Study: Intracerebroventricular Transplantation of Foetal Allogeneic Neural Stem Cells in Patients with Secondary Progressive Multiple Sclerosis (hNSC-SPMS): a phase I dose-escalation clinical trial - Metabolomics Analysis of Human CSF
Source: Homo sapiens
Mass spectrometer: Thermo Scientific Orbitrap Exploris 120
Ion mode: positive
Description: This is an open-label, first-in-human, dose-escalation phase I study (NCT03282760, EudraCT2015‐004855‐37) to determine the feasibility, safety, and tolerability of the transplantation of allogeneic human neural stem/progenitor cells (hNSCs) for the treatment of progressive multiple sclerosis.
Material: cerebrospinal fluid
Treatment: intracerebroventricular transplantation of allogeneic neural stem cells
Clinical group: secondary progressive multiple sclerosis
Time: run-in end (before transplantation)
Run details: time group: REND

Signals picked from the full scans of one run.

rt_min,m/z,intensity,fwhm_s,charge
3.82,133.5301,4.5e5,3,-
3.82,81.9959,3.3e5,2,-
3.82,411.7527,3.3e5,1,-
3.82,357.3013,3.1e5,3,-
3.82,428.7709,2.9e5,4,-
3.82,95.0042,2.8e5,3,-
3.82,96.0036,2.1e5,3,-
3.82,413.2801,2.1e5,2,-
3.82,69.9936,1.9e5,4,-
3.82,813.6856,1.5e5,3,-
3.82,115.5174,4.8e5,2,-
3.82,108.0231,4.3e5,4,-
3.82,434.8073,4.1e5,3,-
3.82,213.9462,3.8e5,3,-
3.82,125.9643,3.2e5,2,-
3.82,123.5233,3.1e5,2,-
3.82,125.9537,2.9e5,2,-
3.82,184.9895,2.3e5,3,-
3.82,813.6201,2.3e5,3,-
3.83,125.5296,3.6e5,5,-
3.83,175.4918,3.4e5,7,-
3.83,193.5040,2.7e5,2,-
3.83,169.0059,2.4e5,4,-
3.83,254.6453,2.3e5,4,-
3.83,128.9509,2.3e5,9,-
3.83,168.9987,2.2e5,4,-
3.83,182.9619,2.0e5,12,-
3.83,119.5230,3.3e5,12,-
3.83,119.5140,2.9e5,3,-
3.83,105.0164,2.8e5,5,-
3.83,137.0375,1.7e5,6,-
3.83,421.7660,4.2e5,2,-
3.83,89.0108,3.4e5,8,-
3.83,165.9829,2.5e5,4,-
3.83,119.0256,2.2e5,3,-
3.83,327.2531,1.9e5,6,-
3.83,78.5000,1.8e5,6,-
3.83,282.2792,1.6e5,3,-
3.83,267.1955,1.3e5,1,-
3.84,234.1319,7.0e5,9,-
3.84,155.9874,4.2e5,5,-
3.84,300.0552,3.5e5,5,-
3.84,248.1476,3.0e5,6,-
3.84,594.1585,2.9e5,17,1
3.84,420.7916,2.8e5,4,-
3.84,251.9347,2.5e5,4,-
3.84,111.5302,1.8e5,10,-
3.84,338.3416,1.3e5,2,-
3.84,555.1764,4.3e5,28,-
3.84,296.5383,2.7e5,5,-
3.84,811.6694,2.0e5,5,-
3.84,160.0055,1.9e5,9,-
3.84,89.0027,1.8e5,4,-
3.84,110.0017,1.0e5,3,-
3.85,131.0350,5.6e5,1,-
3.85,407.8198,2.7e5,5,-
3.85,140.9513,2.0e5,5,-
3.85,405.8246,1.2e5,3,-
3.85,110.0374,1.2e5,3,-
3.85,72.9372,2.4e5,5,-
3.85,190.0713,1.4e5,4,-
3.85,582.2073,1.4e5,3,-
3.85,611.1684,1.3e5,3,-
3.85,119.5162,1.3e5,3,-
3.85,119.5356,1.2e5,2,-
3.85,859.5998,9.6e4,3,-
3.85,411.0937,9.1e4,2,-
3.86,107.0199,5.6e5,11,-
3.86,521.1358,3.8e5,17,-
3.86,201.9909,2.8e5,13,-
3.86,177.9813,1.8e5,2,-
3.86,261.4652,1.5e5,3,-
3.86,150.0142,3.3e5,12,-
3.86,196.9935,1.6e5,6,-
3.86,261.8897,1.5e5,2,-
3.86,536.1666,1.2e5,4,-
3.86,288.8888,1.1e5,3,-
3.87,593.1581,6.1e5,22,-
3.87,259.0287,4.0e5,4,-
3.87,173.0301,5.4e5,10,-
3.87,131.0350,4.2e5,2,-
3.87,193.9890,2.5e5,9,-
3.87,129.9790,2.5e5,11,-
3.87,556.1729,2.3e5,23,-
3.87,285.2425,9.4e4,1,-
3.88,114.9672,6.6e5,12,-
3.88,249.9390,2.8e5,8,-
3.88,127.9795,1.6e5,10,-
3.88,172.0055,7.3e5,12,-
3.88,141.9950,2.7e5,11,-
3.88,154.9669,3.3e5,16,-
3.88,102.0552,1.5e5,5,-
3.88,270.1063,1.2e5,2,-
3.89,318.8867,5.4e5,4,-
3.89,174.9534,4.9e5,4,-
3.89,131.9299,2.2e5,4,-
3.89,83.0605,2.0e5,14,-
3.89,213.9829,1.7e5,1,-
3.89,69.4949,1.3e5,2,-
3.89,119.5171,1.5e5,9,-
3.89,320.8837,1.4e5,4,-
3.90,98.0162,3.9e5,5,-
3.90,199.0294,1.3e5,12,-
3.90,663.9588,1.1e5,2,-
3.90,67.9958,2.1e5,2,-
3.90,610.1845,1.4e5,2,-
3.91,537.1499,2.7e5,27,-
3.91,203.0811,2.2e5,13,-
3.91,766.7587,1.3e5,2,-
3.91,115.5221,1.3e5,1,-
3.91,80.0495,1.2e5,1,-
3.91,165.9941,1.2e5,8,-
3.91,955.0478,3.1e5,1,-
3.91,108.0151,2.9e5,11,-
3.91,835.7943,2.4e5,4,-
3.91,181.9957,2.3e5,3,-
3.91,91.0087,2.0e5,5,-
3.92,890.5796,2.2e5,6,-
3.92,954.0496,2.0e5,2,-
3.92,140.0683,1.1e5,11,-
3.92,131.0351,2.8e5,6,-
3.92,891.7134,2.4e5,2,-
3.92,737.6197,2.0e5,3,-
3.92,333.5475,1.3e5,4,-
3.92,188.9786,1.3e5,3,-
3.92,77.0011,1.3e5,4,-
3.92,168.9987,1.1e5,4,-
3.92,120.0256,1.0e5,3,-
3.92,190.0714,9.9e4,11,-
3.93,955.4027,2.3e5,4,-
3.93,213.9462,1.6e5,4,-
3.93,138.4800,1.3e5,10,-
3.93,955.3352,2.6e5,2,-
3.93,282.9104,2.3e5,6,-
3.93,162.9844,1.3e5,5,-
3.94,140.9513,1.4e5,5,-
3.94,133.9747,1.4e5,6,-
3.94,101.0110,1.1e5,2,-
3.94,271.9165,1.5e5,2,-
3.94,890.6476,1.4e5,3,-
3.94,522.1367,1.1e5,10,-
3.94,536.1661,1.1e5,16,-
3.94,246.8625,9.8e4,3,-
3.95,955.1918,3.2e5,2,-
3.95,288.8925,1.4e5,2,-
3.95,300.5557,1.0e5,2,-
3.95,197.0008,9.6e4,5,-
3.95,836.0441,2.4e5,3,-
3.95,166.9907,1.2e5,8,-
3.95,953.9778,1.1e5,2,-
3.95,115.5167,1.1e5,4,-
3.95,631.1929,9.7e4,8,-
3.96,249.9572,1.2e5,4,-
3.96,741.1962,9.1e4,5,-
3.96,539.1471,7.7e4,5,-
3.96,297.0370,1.3e5,4,-
3.96,117.0247,1.1e5,2,-
3.96,287.9802,1.0e5,7,-
3.96,89.0027,1.0e5,4,-
3.97,955.2638,2.7e5,2,-
3.97,101.0113,1.2e5,7,-
3.97,340.2848,1.1e5,5,-
3.97,251.9346,9.2e4,5,-
3.97,115.9642,7.4e5,13,-
3.97,835.9185,2.0e5,4,-
3.97,142.9912,1.1e5,7,-
3.97,196.9935,1.0e5,5,-
3.97,703.2149,8.2e4,3,-
3.98,835.7930,1.5e5,2,-
3.98,373.1050,8.9e4,3,-
3.98,125.9537,8.6e4,6,-
3.98,160.9718,7.9e4,4,-
3.98,270.2146,7.5e4,2,-
3.98,835.8555,3.8e5,2,-
3.98,111.0234,2.6e5,3,-
3.98,247.9433,1.5e5,15,-
3.98,123.0405,1.2e5,10,-
3.98,575.1057,7.6e4,2,-
3.98,131.0227,7.4e4,3,-
3.99,113.5175,2.6e5,4,-
3.99,191.0012,1.0e5,4,-
3.99,221.0346,7.6e4,1,-
3.99,72.9371,1.0e5,8,-
4.00,110.0321,7.4e4,3,-
4.00,596.1382,6.8e4,6,-
4.00,145.0353,3.1e5,21,-
4.00,98.0163,2.0e5,4,-
4.00,610.1846,9.2e4,11,-
4.00,635.1484,8.8e4,2,-
4.00,745.1548,7.0e4,2,-
4.01,94.0034,1.1e5,6,-
4.01,234.6336,9.9e4,8,-
4.01,132.9774,6.5e4,10,-
4.01,119.0295,3.2e5,9,-
4.01,181.9957,1.5e5,1,-
4.01,404.8166,8.7e4,2,-
4.01,270.1062,6.7e4,2,-
4.01,113.5186,5.8e4,5,-
4.02,110.0091,1.3e5,2,-
4.02,338.3418,1.1e5,8,-
4.02,131.0351,1.1e5,4,-
4.02,163.9839,9.5e4,6,-
4.02,221.0346,8.8e4,14,-
4.02,246.8625,8.2e4,5,-
4.02,168.4837,8.1e4,3,-
4.02,188.9785,7.9e4,7,-
4.02,87.0918,6.7e4,1,-
4.02,298.2457,5.7e4,3,-
4.02,102.0095,1.4e5,11,-
4.02,333.5477,8.1e4,4,-
4.02,503.1077,7.8e4,3,-
4.02,221.9939,7.4e4,2,-
4.02,213.9829,6.5e4,7,-
4.03,448.1172,1.2e5,13,-
4.03,110.5416,7.6e4,3,-
4.03,75.0999,6.4e4,3,-
4.03,703.2147,8.8e4,11,-
4.03,131.9037,6.4e4,6,-
4.03,277.8602,5.7e4,2,-
4.04,93.0042,2.0e5,9,-
4.04,70.0126,9.8e4,4,-
4.04,303.9041,6.7e4,3,-
4.04,234.9566,6.1e4,2,-
4.04,157.0859,5.1e4,2,-
4.04,365.1934,5.0e4,3,-
4.04,181.9958,1.3e5,2,-
4.04,77.0012,1.1e5,11,-
4.04,538.1500,8.7e4,28,-
4.04,143.9968,8.2e4,7,-
4.04,334.0466,6.6e4,6,-
4.04,140.9513,5.1e4,3,-
4.05,91.0087,1.0e5,8,-
4.05,67.9958,9.7e4,6,-
4.05,201.9836,6.5e4,10,-
4.05,193.9773,5.8e4,4,-
4.05,196.9967,5.0e4,2,-
4.05,385.3466,4.8e4,2,-
4.05,133.9747,9.3e4,19,-
4.05,271.9166,9.2e4,7,-
4.05,160.9717,7.8e4,6,-
4.05,175.4918,7.5e4,5,-
4.05,127.9722,6.4e4,9,-
4.05,263.2371,5.8e4,2,-
4.05,343.2479,4.9e4,2,-
4.06,242.9825,1.1e5,17,-
4.06,104.0084,8.2e4,2,-
4.06,162.9844,5.6e4,2,-
4.06,173.9848,4.5e4,2,-
4.06,156.9757,1.0e5,10,-
4.06,356.0696,8.5e4,9,-
4.06,270.2146,6.5e4,4,-
4.06,333.2909,6.3e4,2,-
4.06,114.0216,5.3e4,3,-
4.06,635.1484,6.8e4,2,-
4.06,265.2526,6.1e4,2,-
4.06,170.9611,5.3e4,4,-
4.07,156.9906,5.2e5,3,-
4.07,69.9937,7.3e4,3,-
4.07,172.9907,6.5e4,4,-
4.07,119.5139,7.0e4,7,-
4.07,119.9572,7.0e4,2,-
4.07,122.0194,5.1e4,5,-
4.07,257.2112,4.9e4,2,-
4.08,181.9959,1.3e5,2,-
4.08,119.5175,9.0e4,3,-
4.08,110.5416,8.4e4,5,-
4.08,105.9538,5.8e4,5,-
4.08,200.9907,5.8e4,6,-
4.08,313.2374,5.1e4,4,-
4.08,130.9791,5.1e4,3,-
4.08,78.5002,7.7e4,3,-
4.08,221.9939,5.5e4,7,-
4.08,283.2269,5.0e4,2,-
4.09,746.1551,5.9e4,4,-
4.09,185.9889,4.5e4,3,-
4.09,147.9705,2.2e5,11,-
4.09,100.0141,2.1e5,6,-
4.09,155.9872,7.6e4,4,-
4.09,357.0669,4.9e4,4,-
4.09,669.1565,4.5e4,2,-
4.10,116.9621,7.0e4,24,-
4.10,503.1078,5.8e4,12,-
4.10,100.9320,5.7e4,5,-
4.10,359.0286,5.7e4,3,-
4.10,241.2162,5.3e4,4,-
4.10,193.9300,5.2e4,4,-
4.10,92.5036,7.2e4,2,-
4.10,83.0388,7.0e4,2,-
4.10,704.2124,6.2e4,6,-
4.10,298.2458,5.6e4,3,-
4.10,173.9886,1.1e5,12,-
4.10,101.0116,9.1e4,5,-
4.10,539.1472,6.8e4,5,-
4.10,135.9701,6.3e4,1,-
4.10,217.9985,6.0e4,14,-
4.10,612.1680,6.0e4,3,-
4.10,596.1556,5.8e4,5,-
4.10,155.0703,5.7e4,3,-
4.10,117.0248,5.5e4,2,-
4.10,153.1274,5.1e4,6,-
4.11,184.9855,7.5e5,2,-
4.11,159.9648,1.6e5,16,-
4.11,227.9828,1.4e5,13,-
4.11,113.0294,8.1e4,3,-
4.11,78.5003,7.3e4,7,-
4.11,98.5216,5.4e4,5,-
4.11,89.0024,5.2e4,2,-
4.11,241.0743,4.8e4,3,-
4.11,159.9619,1.0e5,21,-
4.11,197.9924,7.0e4,14,-
4.11,343.2480,5.9e4,20,-
4.11,263.2370,5.3e4,2,-
4.11,295.8830,5.1e4,4,-
4.11,303.8837,5.1e4,3,-
4.12,98.0159,2.7e5,7,-
4.12,98.0162,1.4e5,3,-
4.12,300.5553,8.3e4,7,-
4.12,168.4837,6.6e4,2,-
4.12,193.9773,4.7e4,7,-
4.12,299.9127,1.4e5,16,-
4.12,584.2052,7.1e4,5,-
4.12,175.4801,5.5e4,2,-
4.13,181.9958,9.6e4,2,-
4.13,149.9404,6.2e4,4,-
4.13,115.0172,5.9e4,3,-
4.13,81.5206,4.6e5,16,-
4.13,101.0117,7.7e4,2,-
4.13,333.5478,7.4e4,6,-
4.13,69.4950,7.1e4,6,-
4.14,112.5197,2.2e5,5,-
4.14,110.0083,7.2e4,5,-
4.14,634.1516,5.4e4,10,-
4.14,160.9719,6.2e4,6,-
4.14,284.2666,5.4e4,6,-
4.15,236.9387,5.1e4,8,-
4.15,119.0295,2.0e5,2,-
4.15,169.9976,7.8e4,12,-
4.15,200.9910,6.3e4,2,-
4.15,110.0318,5.4e4,2,-
4.15,128.9509,1.5e5,18,-
4.15,119.5173,6.7e4,5,-
4.15,181.9956,5.6e4,1,-
4.15,98.5242,5.3e4,3,-
4.15,482.1546,5.2e4,1,-
4.15,102.0916,4.9e4,2,-
4.15,149.9560,4.6e4,4,-
4.16,155.1067,5.9e4,5,-
4.16,96.5150,5.7e4,4,-
4.16,183.1015,5.3e4,4,-
4.16,186.0761,5.0e4,3,-
4.16,98.0160,1.3e5,4,-
4.16,120.5258,7.3e4,6,-
4.16,160.0968,5.5e4,3,-
4.16,246.8624,4.7e4,3,-
4.17,113.0295,8.7e4,3,-
4.17,181.9957,8.1e4,1,-
4.17,67.9959,6.0e4,3,-
4.17,100.0395,5.0e4,6,-
4.17,359.8188,4.6e4,2,-
4.17,155.9872,9.6e4,2,-
4.17,191.0012,7.6e4,11,-
4.17,101.0106,7.6e4,11,-
4.17,75.0998,6.5e4,7,-
4.17,122.9639,6.2e4,2,-
4.17,117.9347,4.5e4,4,-
4.17,172.9904,4.5e4,5,-
4.18,90.5074,6.4e5,2,-
4.18,107.0199,2.5e5,32,-
4.18,249.9573,9.5e4,4,-
4.18,259.5285,5.8e4,1,-
4.18,357.0670,5.5e4,3,-
4.18,155.0703,4.9e4,4,-
4.18,248.1476,4.7e4,2,-
4.19,184.9609,6.9e4,20,-
4.19,94.0034,6.2e4,8,-
4.19,89.0026,5.4e4,6,-
4.19,114.9608,5.1e4,5,-
4.19,170.1175,5.0e4,5,-
4.19,204.9668,1.2e5,18,-
4.19,174.9765,5.4e4,5,-
4.19,584.2052,5.0e4,5,-
4.19,304.8916,2.2e5,28,-
4.19,92.5036,6.0e4,5,-
4.20,115.9642,4.6e5,3,-
4.20,746.1552,5.9e4,5,-
4.20,217.0032,5.9e4,15,-
4.20,104.0709,5.1e4,6,-
4.20,243.1955,4.5e4,5,-
4.21,119.5174,7.4e4,8,-
4.21,294.8629,6.3e4,11,-
4.21,78.5004,6.2e4,5,-
4.21,449.2941,4.9e4,4,-
4.22,481.1575,5.8e4,6,-
4.22,73.0466,4.6e4,4,-
4.22,108.0231,4.5e4,2,-
4.22,90.5070,7.3e5,2,-
4.22,156.9906,3.5e5,2,-
4.22,172.9963,6.1e4,14,-
4.22,375.0950,5.7e4,6,-
4.23,119.0294,1.5e5,2,-
